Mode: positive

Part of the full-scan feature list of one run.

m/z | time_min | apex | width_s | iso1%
367.151 | 10.77 | 2.8e1 | 5 | -
111.519 | 10.77 | 2.0e1 | 10 | -
158.005 | 10.77 | 1.3e1 | 9 | -
112.517 | 10.77 | 1.2e1 | 4 | -
577.285 | 10.79 | 3.3e1 | 11 | 42
261.229 | 10.80 | 2.5e1 | 4 | -
130.971 | 10.81 | 2.9e1 | 6 | -
575.209 | 10.81 | 7.1e0 | 5 | -
139.992 | 10.82 | 3.4e1 | 12 | -
700.372 | 10.82 | 1.8e1 | 6 | -
141.001 | 10.82 | 8.1e0 | 7 | -
145.931 | 10.83 | 1.0e1 | 4 | -
111.979 | 10.84 | 1.5e1 | 5 | -
169.986 | 10.85 | 1.5e1 | 6 | -
117.959 | 10.85 | 7.1e0 | 5 | -
112.965 | 10.87 | 9.1e0 | 6 | -
141.961 | 10.88 | 5.3e1 | 5 | -
153.990 | 10.89 | 9.1e0 | 7 | -
114.978 | 10.89 | 6.6e0 | 3 | -
492.278 | 10.90 | 1.8e1 | 6 | -
128.954 | 10.91 | 3.6e1 | 30 | -
143.962 | 10.91 | 2.3e1 | 13 | -
159.971 | 10.91 | 1.3e1 | 6 | -
130.966 | 10.92 | 3.4e1 | 6 | -
139.992 | 10.92 | 3.2e1 | 7 | -
506.266 | 10.93 | 1.8e1 | 4 | -
171.995 | 10.93 | 8.3e0 | 5 | -
169.982 | 10.93 | 1.3e1 | 4 | -
366.383 | 10.93 | 9.1e0 | 5 | -
100.014 | 10.94 | 9.1e0 | 16 | -
158.010 | 10.96 | 1.4e1 | 8 | -
112.519 | 10.96 | 1.3e1 | 7 | -
487.255 | 10.97 | 4.4e1 | 3 | -
182.980 | 10.98 | 1.6e1 | 2 | -
469.245 | 10.98 | 1.8e1 | 4 | -
141.960 | 10.99 | 4.2e1 | 8 | -
558.174 | 10.99 | 2.3e1 | 9 | -
156.997 | 10.99 | 8.3e0 | 3 | -
494.334 | 11.00 | 2.0e1 | 3 | -
137.971 | 11.00 | 8.1e0 | 6 | -
111.521 | 11.01 | 2.4e1 | 40 | -
101.071 | 11.01 | 8.1e0 | 5 | -
128.950 | 11.02 | 2.4e1 | 6 | -
577.280 | 11.02 | 2.3e1 | 5 | -
506.257 | 11.02 | 1.3e1 | 3 | -
110.020 | 11.04 | 3.6e1 | 58 | -
159.966 | 11.04 | 9.6e0 | 6 | -
101.014 | 11.04 | 8.1e0 | 5 | -
110.522 | 11.04 | 7.1e0 | 4 | -
1046.557 | 11.05 | 1.4e1 | 4 | -
578.255 | 11.05 | 7.1e0 | 6 | -
480.295 | 11.08 | 3.8e1 | 6 | -
527.252 | 11.08 | 1.6e1 | 6 | -
117.965 | 11.08 | 8.1e0 | 3 | -
186.962 | 11.09 | 3.5e1 | 9 | 9
110.023 | 11.09 | 3.1e1 | 5 | -
502.340 | 11.09 | 9.1e0 | 4 | -
141.966 | 11.10 | 4.7e1 | 7 | -
635.207 | 11.11 | 5.0e1 | 5 | 41
128.954 | 11.11 | 2.8e1 | 5 | -
143.963 | 11.12 | 1.9e1 | 5 | -
601.268 | 11.12 | 1.8e1 | 10 | -
412.219 | 11.14 | 2.9e1 | 3 | 28
559.172 | 11.14 | 1.3e1 | 5 | -
158.000 | 11.14 | 9.1e0 | 4 | -
101.510 | 11.14 | 7.1e0 | 4 | -
632.200 | 11.15 | 4.2e1 | 13 | -
100.510 | 11.15 | 3.2e1 | 24 | -
240.107 | 11.15 | 2.8e1 | 6 | -
354.267 | 11.15 | 1.2e1 | 2 | -
535.214 | 11.15 | 1.2e1 | 4 | -
115.967 | 11.16 | 2.6e1 | 5 | -
287.633 | 11.16 | 2.4e1 | 8 | -
523.864 | 11.16 | 8.8e0 | 5 | -
288.129 | 11.18 | 1.0e1 | 4 | -
480.304 | 11.19 | 3.5e1 | 4 | -
112.517 | 11.19 | 1.8e1 | 6 | -
532.356 | 11.20 | 3.4e1 | 5 | -
128.950 | 11.20 | 2.5e1 | 4 | -
156.971 | 11.20 | 1.4e1 | 7 | -
288.140 | 11.20 | 1.2e1 | 6 | -
128.958 | 11.21 | 3.1e1 | 9 | -
560.377 | 11.21 | 1.9e1 | 4 | -
291.201 | 11.21 | 1.0e1 | 4 | -
100.013 | 11.21 | 8.1e0 | 6 | -
354.275 | 11.22 | 3.3e1 | 11 | -
568.239 | 11.22 | 1.8e1 | 7 | -
110.020 | 11.23 | 3.7e1 | 10 | -
111.985 | 11.23 | 1.5e1 | 18 | -
102.137 | 11.23 | 7.1e0 | 4 | -
184.987 | 11.24 | 2.2e1 | 6 | -
117.963 | 11.24 | 1.0e1 | 6 | -
130.006 | 11.24 | 9.1e0 | 4 | -
261.228 | 11.25 | 3.4e1 | 4 | -
277.221 | 11.26 | 3.5e1 | 3 | -
140.998 | 11.26 | 1.5e1 | 3 | -
101.013 | 11.26 | 6.1e0 | 4 | -
156.991 | 11.26 | 1.5e1 | 4 | -
546.356 | 11.27 | 3.3e1 | 3 | -
532.349 | 11.27 | 2.8e1 | 4 | -
505.268 | 11.28 | 5.4e1 | 4 | -
141.965 | 11.28 | 4.6e1 | 5 | -
636.221 | 11.28 | 1.2e1 | 5 | -
309.220 | 11.28 | 9.1e0 | 5 | -
334.255 | 11.29 | 5.3e1 | 4 | -
112.517 | 11.29 | 1.5e1 | 7 | -
577.211 | 11.29 | 1.4e1 | 7 | -
300.988 | 11.29 | 1.3e1 | 4 | -
139.990 | 11.30 | 3.5e1 | 16 | -
561.273 | 11.31 | 3.2e1 | 4 | -
470.240 | 11.31 | 2.5e1 | 5 | -
259.219 | 11.31 | 1.7e1 | 3 | -
293.212 | 11.31 | 1.4e1 | 4 | -
413.210 | 11.31 | 1.1e1 | 4 | -
553.277 | 11.31 | 7.7e0 | 5 | -
637.212 | 11.31 | 1.7e1 | 5 | -
559.180 | 11.32 | 2.6e1 | 6 | -
115.969 | 11.32 | 2.0e1 | 11 | -
241.889 | 11.32 | 1.9e1 | 4 | -
140.997 | 11.32 | 1.9e1 | 6 | -
289.138 | 11.32 | 6.3e0 | 5 | -
982.564 | 11.34 | 3.7e1 | 5 | 49
528.244 | 11.34 | 9.1e0 | 3 | -
955.574 | 11.35 | 1.6e1 | 6 | -
532.222 | 11.35 | 1.1e1 | 3 | -
580.294 | 11.36 | 4.9e1 | 3 | -
471.166 | 11.36 | 3.9e1 | 7 | -
489.261 | 11.36 | 3.1e1 | 6 | -
560.198 | 11.36 | 1.9e1 | 8 | -
635.200 | 11.38 | 5.1e1 | 3 | -
984.579 | 11.38 | 1.4e1 | 4 | -
278.625 | 11.38 | 1.3e1 | 2 | -
553.748 | 11.38 | 7.1e0 | 4 | -
542.325 | 11.39 | 3.5e1 | 7 | -
288.632 | 11.39 | 2.7e1 | 9 | -
184.079 | 11.39 | 1.2e1 | 5 | -
544.795 | 11.39 | 1.0e1 | 4 | -
412.215 | 11.40 | 4.2e1 | 13 | -
287.632 | 11.40 | 3.7e1 | 9 | -
288.637 | 11.40 | 3.2e1 | 7 | -
143.964 | 11.40 | 2.3e1 | 5 | -
488.248 | 11.41 | 3.3e1 | 7 | -
633.207 | 11.42 | 5.2e1 | 10 | 42
366.385 | 11.42 | 1.0e1 | 5 | -
289.637 | 11.42 | 1.8e1 | 2 | -
1024.631 | 11.42 | 1.5e1 | 5 | -
574.261 | 11.42 | 1.0e1 | 6 | -
229.048 | 11.42 | 1.0e1 | 6 | -
581.289 | 11.44 | 2.7e1 | 4 | -
545.792 | 11.44 | 2.4e1 | 5 | -
471.254 | 11.44 | 2.4e1 | 3 | -
992.618 | 11.44 | 2.2e1 | 11 | -
637.214 | 11.44 | 2.2e1 | 5 | 55
572.242 | 11.44 | 1.5e1 | 4 | -
1077.521 | 11.44 | 8.1e0 | 7 | -
561.270 | 11.45 | 3.2e1 | 9 | -
576.255 | 11.45 | 1.1e1 | 4 | -
542.315 | 11.46 | 4.3e1 | 6 | -
619.271 | 11.46 | 3.3e1 | 9 | -
241.890 | 11.46 | 1.4e1 | 9 | -
337.173 | 11.47 | 1.2e1 | 8 | -
145.956 | 11.47 | 9.1e0 | 4 | -
366.374 | 11.47 | 8.4e0 | 4 | -
392.187 | 11.47 | 6.4e0 | 6 | -
130.970 | 11.48 | 2.4e1 | 19 | -
533.347 | 11.48 | 2.3e1 | 8 | -
440.274 | 11.48 | 1.2e1 | 4 | -
567.223 | 11.48 | 1.1e1 | 4 | -
269.178 | 11.48 | 1.5e1 | 5 | -
470.244 | 11.48 | 1.3e1 | 4 | -
597.316 | 11.49 | 4.9e1 | 7 | -
571.246 | 11.49 | 2.5e1 | 5 | -
610.251 | 11.49 | 9.7e0 | 7 | -
515.321 | 11.50 | 2.7e1 | 4 | -
355.282 | 11.50 | 1.8e1 | 5 | -
488.244 | 11.51 | 2.8e1 | 3 | -
597.304 | 11.52 | 5.4e1 | 7 | -
572.263 | 11.52 | 1.1e1 | 4 | -
287.130 | 11.53 | 1.5e1 | 4 | -
117.962 | 11.53 | 1.0e1 | 5 | -
101.075 | 11.53 | 1.0e1 | 3 | -
497.322 | 11.53 | 4.9e1 | 4 | -
336.267 | 11.53 | 4.3e1 | 4 | -
569.237 | 11.53 | 2.2e1 | 5 | -
553.272 | 11.53 | 1.2e1 | 4 | -
538.304 | 11.54 | 4.3e1 | 7 | -
112.519 | 11.54 | 1.8e1 | 13 | -
100.510 | 11.55 | 3.3e1 | 29 | -
527.249 | 11.55 | 1.5e1 | 4 | -
637.197 | 11.55 | 1.2e1 | 4 | -
632.218 | 11.56 | 1.5e1 | 5 | -
481.315 | 11.56 | 9.1e0 | 5 | -
113.020 | 11.57 | 1.5e1 | 5 | -
263.237 | 11.57 | 1.1e1 | 4 | -
169.983 | 11.57 | 1.1e1 | 4 | -
141.961 | 11.58 | 3.7e1 | 6 | -
101.073 | 11.58 | 7.1e0 | 3 | -
128.953 | 11.59 | 3.1e1 | 22 | -
115.967 | 11.59 | 1.8e1 | 9 | -
460.284 | 11.59 | 2.4e1 | 3 | -
